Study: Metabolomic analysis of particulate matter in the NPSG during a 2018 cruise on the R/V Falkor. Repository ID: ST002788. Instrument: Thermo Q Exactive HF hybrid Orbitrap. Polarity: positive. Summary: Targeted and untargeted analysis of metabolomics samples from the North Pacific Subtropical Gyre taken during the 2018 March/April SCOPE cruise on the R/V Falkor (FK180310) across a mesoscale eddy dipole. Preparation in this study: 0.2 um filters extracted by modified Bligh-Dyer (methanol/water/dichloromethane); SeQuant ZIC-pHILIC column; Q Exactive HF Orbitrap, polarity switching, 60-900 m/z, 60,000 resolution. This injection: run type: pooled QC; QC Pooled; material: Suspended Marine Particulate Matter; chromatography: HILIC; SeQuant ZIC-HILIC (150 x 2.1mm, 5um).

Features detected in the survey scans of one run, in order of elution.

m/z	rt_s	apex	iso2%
139.050	498	5.6e4	-
175.112	498	5.5e4	-
237.112	498	5.5e4	-
228.160	498	5.4e4	-
242.223	499	1.3e5	-
194.085	499	1.3e5	-
382.000	499	7.8e4	-
90.092	499	6.2e4	-
100.040	500	8.5e4	-
225.149	500	4.4e4	-
283.283	502	4.3e4	-
126.041	502	5.2e4	-
360.202	502	4.3e4	-
95.050	503	8.0e4	-
436.254	503	5.1e4	-
343.006	504	9.3e4	-
383.997	504	8.0e4	-
177.091	504	6.2e4	-
147.117	504	5.8e4	-
161.096	504	5.0e4	-
112.084	504	4.9e4	-
313.165	504	4.6e4	-
216.941	506	4.4e4	-
176.092	506	4.0e4	-
198.149	507	4.9e4	-
200.044	507	4.3e4	-
161.092	508	5.1e4	-
143.154	509	5.5e4	-
222.116	509	5.3e4	-
151.042	510	9.8e4	-
141.000	510	4.3e4	-
385.995	510	4.3e4	-
151.148	511	3.5e4	-
88.113	512	2.5e5	-
191.107	512	3.3e4	-
95.049	513	6.1e4	-
113.071	513	4.6e4	-
118.123	513	3.6e4	-
198.113	514	3.3e4	-
96.081	515	4.0e4	-
173.081	515	3.9e4	-
83.050	515	3.8e4	-
226.144	515	3.6e4	-
137.060	515	3.5e4	-
89.060	515	4.2e4	-
126.041	515	3.9e4	-
187.108	518	5.2e4	-
108.081	518	4.7e4	-
165.058	519	4.6e4	-
214.144	520	4.0e4	-
357.166	521	4.4e4	-
143.070	521	4.4e4	-
152.128	522	4.7e4	-
195.077	523	8.0e4	-
272.134	523	6.6e4	-
225.207	523	4.5e4	-
139.123	524	5.3e4	-
177.091	524	4.4e4	-
302.160	524	4.3e4	-
134.081	525	2.1e5	-
145.061	525	1.1e5	-
129.139	525	4.0e4	-
760.026	526	4.7e4	-
161.096	526	4.0e4	-
722.016	526	3.7e4	-
159.077	527	2.4e5	-
87.045	527	8.5e4	-
149.063	528	2.3e5	-
266.160	528	5.8e4	-
148.097	528	5.0e4	-
95.049	528	4.8e4	-
158.118	529	5.2e4	-
223.097	529	4.3e4	-
103.087	529	3.6e4	-
89.060	531	4.8e4	-
234.929	531	3.9e4	-
168.102	531	3.9e4	-
168.044	531	3.5e4	-
144.113	532	4.7e4	-
200.044	532	4.4e4	-
141.067	532	4.2e4	-
250.129	532	3.9e4	-
194.070	532	3.6e4	-
196.067	532	3.6e4	-
189.076	532	3.5e4	-
101.080	532	3.5e4	-
228.196	533	3.5e4	-
136.076	534	3.3e4	-
90.056	535	1.3e5	-
763.022	535	4.6e4	-
115.557	537	4.5e4	-
147.100	538	1.9e5	-
105.091	538	5.9e4	-
185.034	538	4.5e4	-
343.042	538	4.1e4	-
166.053	538	3.7e4	-
64.017	538	3.5e4	-
189.123	539	6.7e4	-
90.061	539	3.9e4	-
160.108	540	6.7e4	-
